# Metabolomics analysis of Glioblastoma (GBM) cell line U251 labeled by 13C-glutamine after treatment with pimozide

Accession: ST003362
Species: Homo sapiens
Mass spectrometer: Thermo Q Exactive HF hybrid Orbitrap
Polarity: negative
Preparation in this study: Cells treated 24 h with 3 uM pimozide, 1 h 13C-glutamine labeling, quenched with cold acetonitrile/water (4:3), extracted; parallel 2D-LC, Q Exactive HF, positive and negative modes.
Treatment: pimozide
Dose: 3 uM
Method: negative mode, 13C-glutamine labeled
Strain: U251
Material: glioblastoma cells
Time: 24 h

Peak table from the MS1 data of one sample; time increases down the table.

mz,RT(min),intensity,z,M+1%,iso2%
219.077,5.92,4.0e5,1,13,-
176.056,5.92,4.7e5,-,-,-
92.928,5.92,3.0e5,-,-,-
233.048,5.93,2.1e5,-,-,-
302.966,5.93,5.5e5,1,19,-
292.925,5.93,3.5e5,-,-,-
276.017,5.93,2.3e5,-,-,-
198.074,5.93,8.5e5,-,-,-
208.934,5.93,6.1e5,-,-,-
226.075,5.93,3.7e5,1,6,-
188.056,5.93,3.2e5,1,12,-
188.046,5.93,1.9e5,-,-,-
207.049,5.94,4.8e5,-,-,-
267.016,5.94,2.8e5,-,-,-
177.051,5.94,2.5e5,-,-,-
215.032,5.94,2.0e5,-,-,-
178.054,5.94,5.1e5,1,18,20
198.808,5.97,2.4e5,-,-,-
256.821,5.98,1.0e6,-,-,-
253.826,5.98,8.6e5,-,-,-
334.881,5.98,2.4e5,-,-,-
336.878,5.98,2.2e5,-,-,-
193.815,5.98,4.5e5,-,-,-
260.815,5.98,3.3e5,-,-,-
221.842,5.98,4.2e5,-,-,-
169.834,5.98,4.0e5,-,-,-
128.960,5.98,2.4e5,-,-,-
196.811,5.98,1.7e5,-,-,-
258.818,5.99,9.5e5,-,-,-
219.845,5.99,6.7e5,-,-,-
261.812,5.99,6.2e5,1,8,-
179.841,5.99,2.3e5,-,-,-
181.838,5.99,1.7e5,-,-,-
234.850,5.99,1.7e5,-,-,-
315.833,5.99,6.4e5,1,12,81
167.837,5.99,2.7e5,-,-,-
232.853,5.99,2.4e5,-,-,-
171.832,5.99,1.9e5,-,-,-
369.860,5.99,1.9e5,-,-,-
127.001,6.00,6.6e5,1,3,-
271.069,6.01,5.4e5,1,12,-
299.070,6.01,2.6e5,-,-,-
162.077,6.02,1.8e5,-,-,-
137.987,6.02,2.2e5,-,-,-
169.014,6.03,2.2e5,-,-,-
209.045,6.04,2.5e5,-,-,-
192.033,6.04,5.1e5,-,-,-
299.022,6.04,1.7e5,1,13,-
228.980,6.05,2.9e5,1,7,-
166.051,6.05,2.6e5,-,-,-
231.931,6.05,1.6e6,1,14,3
187.942,6.05,3.1e5,-,-,-
142.982,6.05,2.5e5,-,-,-
172.958,6.05,5.0e5,-,-,-
217.083,6.06,1.7e6,1,9,2
189.039,6.06,8.9e5,1,9,-
267.015,6.06,3.0e5,1,16,26
304.962,6.06,2.3e5,-,-,-
222.100,6.06,2.0e5,-,-,-
161.045,6.06,1.7e5,-,-,-
105.019,6.06,3.8e5,-,-,-
195.013,6.06,2.3e5,-,-,-
167.018,6.06,8.2e5,-,-,-
207.049,6.06,5.0e5,-,-,-
165.019,6.06,3.5e5,-,-,-
115.040,6.06,3.3e5,-,-,-
155.002,6.06,2.9e5,-,-,-
227.985,6.06,2.0e5,-,-,-
233.077,6.06,1.7e5,-,-,-
269.054,6.06,1.0e6,1,9,30
193.017,6.06,7.0e5,-,-,-
226.075,6.06,3.5e5,-,-,-
198.075,6.06,8.7e5,1,6,-
292.925,6.06,3.0e5,-,-,-
276.017,6.06,2.1e5,1,30,-
290.928,6.07,3.1e5,1,8,-
98.972,6.09,2.3e5,-,-,-
256.822,6.09,9.3e5,-,-,-
258.818,6.09,9.3e5,-,-,-
219.845,6.09,5.8e5,-,-,-
260.815,6.09,3.2e5,-,-,-
253.826,6.10,8.4e5,-,-,-
221.842,6.10,3.7e5,-,-,-
266.087,6.10,2.0e5,-,-,-
104.954,6.11,1.9e5,-,-,-
232.853,6.11,1.8e5,-,-,-
182.871,6.12,2.1e5,-,-,-
151.061,6.13,4.0e5,-,-,-
179.841,6.13,1.0e6,-,-,-
183.834,6.13,3.1e5,-,-,-
181.837,6.14,9.2e5,-,-,-
132.012,6.15,9.9e5,-,-,-
197.067,6.15,2.3e5,-,-,-
125.873,6.16,2.5e5,-,-,-
118.014,6.16,1.7e5,-,-,-
87.009,6.17,2.9e5,-,-,-
175.025,6.17,1.8e5,-,-,-
203.799,6.17,1.1e6,-,-,-
119.017,6.17,5.3e5,-,-,-
165.019,6.17,2.2e5,-,-,-
